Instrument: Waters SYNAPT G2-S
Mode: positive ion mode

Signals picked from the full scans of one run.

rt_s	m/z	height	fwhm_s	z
847	649.480	1.3e4	20	1
847	628.550	1.2e4	64	1
847	355.284	1.1e4	101	-
847	811.601	1.0e4	55	1
847	749.587	7.2e3	55	-
847	670.560	6.9e3	72	-
850	593.598	8.7e4	12	1
850	615.580	3.6e4	12	1
850	668.618	3.6e4	55	1
850	747.541	2.6e4	124	1
850	731.577	1.9e4	58	1
850	726.623	1.7e4	58	1
850	631.555	1.6e4	15	-
850	309.326	1.0e4	44	-
850	550.598	1.0e4	38	-
850	591.533	9.9e3	66	-
850	675.511	9.2e3	81	1
850	631.471	9.0e3	171	-
850	631.528	8.5e3	58	-
850	548.612	7.1e3	49	-
853	686.441	1.0e4	72	-
853	561.450	9.8e3	72	-
853	441.321	8.9e3	191	-
853	536.613	8.2e3	49	-
853	654.572	8.0e3	67	-
853	560.505	7.7e3	75	-
856	647.459	2.3e5	9	1
856	832.241	1.8e5	12	1
856	694.633	3.3e4	58	1
856	696.648	2.3e4	69	1
856	311.295	1.5e4	356	-
856	691.494	1.1e4	87	-
859	550.628	1.3e6	58	1
859	761.573	2.4e4	49	1
859	745.593	2.0e4	49	1
859	467.373	1.8e4	58	1
859	740.638	1.7e4	49	1
859	739.569	9.1e3	75	-
859	577.417	7.0e3	440	-
862	663.454	2.2e5	63	1
862	551.329	4.0e4	63	1
862	607.391	3.7e4	66	1
862	624.629	3.1e4	17	1
862	537.534	1.5e4	69	-
862	787.587	1.3e4	46	1
862	563.466	1.1e4	142	-
862	771.610	1.0e4	46	-
862	766.654	9.4e3	38	-
862	736.538	8.4e3	81	-
862	575.467	8.0e3	69	-
862	665.528	7.3e3	75	-
862	587.465	7.1e3	64	-
862	589.531	7.1e3	32	-
865	705.502	9.1e4	52	1
865	579.533	3.6e4	52	-
865	684.203	2.4e4	72	1
865	619.526	2.2e4	46	1
865	813.597	1.7e4	46	1
865	727.482	1.6e4	52	1
865	641.512	1.5e4	84	-
865	743.457	1.4e4	52	1
865	797.628	1.4e4	43	1
865	615.496	1.3e4	84	1
865	493.389	1.2e4	43	-
865	635.498	1.1e4	49	-
865	792.668	1.1e4	40	1
865	603.497	1.1e4	87	-
865	559.514	7.7e3	72	-
868	605.546	2.2e4	52	-
868	645.539	1.8e4	49	1
868	589.480	1.5e4	78	1
868	439.341	1.3e4	107	1
868	737.562	1.1e4	43	-
868	577.481	1.1e4	81	-
868	411.311	1.0e4	159	-
868	538.524	9.2e3	72	-
868	681.601	7.3e3	40	-
868	777.554	7.1e3	105	-
873	310.310	7.8e4	81	1
873	721.594	1.6e4	46	1
876	719.522	2.9e4	73	1
876	328.321	2.6e4	171	1
876	483.368	1.1e4	110	-
876	642.517	8.3e3	93	-
876	602.522	7.9e3	78	-
876	649.478	7.8e3	32	-
876	589.517	7.4e3	35	-
879	565.566	3.6e4	122	-
879	327.289	9.0e3	87	-
882	906.260	1.8e5	12	1
882	621.486	4.4e4	12	-
882	661.532	2.6e4	41	1
882	383.317	2.6e4	47	1
882	656.582	2.5e4	41	1
882	677.510	2.5e4	43	1
882	775.590	1.3e4	49	1
882	876.800	9.3e3	23	1
882	759.608	9.1e3	46	1
882	754.654	8.2e3	38	-
882	593.551	7.3e3	41	-
